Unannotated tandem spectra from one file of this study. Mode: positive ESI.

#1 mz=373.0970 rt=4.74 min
201.0936 (0.044) 229.0861 (0.111) 242.0597 (0.131) 243.0645 (0.089) 257.0822 (0.169) 258.0831 (0.044) 269.0465 (0.066) 270.0533 (0.219) 271.0586 (0.092) 284.0703 (0.177) 285.0772 (1.000) 286.0779 (0.113) 313.0733 (0.728) 314.0753 (0.141)

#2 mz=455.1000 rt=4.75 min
285.0763 (0.091) 313.0729 (1.000) 314.0760 (0.184) 455.1001 (0.251)

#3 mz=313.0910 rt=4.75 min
203.0713 (0.137) 226.0634 (0.139) 227.0716 (0.260) 231.0663 (0.164) 241.0505 (0.237) 242.0583 (0.231) 243.0657 (0.279) 244.0732 (0.197) 245.0454 (0.164) 254.0621 (0.126) 255.0648 (0.136) 259.0623 (1.000) 269.0467 (0.198) 269.0838 (0.162) 270.0523 (0.200) 271.0624 (0.310) 272.0703 (0.241) 282.0540 (0.127) 285.0771 (0.258) 287.0932 (0.931) 288.0957 (0.149) 297.0766 (0.133)

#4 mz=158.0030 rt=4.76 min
102.0154 (0.166) 106.9583 (0.075) 106.9925 (1.000) 107.9529 (0.068) 107.9954 (0.081) 109.8782 (0.078) 113.9622 (0.147) 115.0546 (0.147) 116.9772 (0.055) 117.0770 (0.124) 120.0214 (0.111) 123.8980 (0.055) 130.0152 (0.134) 131.0090 (0.189) 131.0873 (0.065) 131.9711 (0.059) 132.0795 (0.111) 133.0540 (0.072) 134.0341 (0.062) 140.0507 (0.078) 142.0793 (0.189) 144.0982 (0.059)

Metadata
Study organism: Fungus from Brazilian amazon
Mass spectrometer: Xevo G2-S QTof
This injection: setting: Brazilian Amazon; method: Xevo G2-S QTof
Dataset: Metabolomic of Fungus from Brazilian amazon
MassIVE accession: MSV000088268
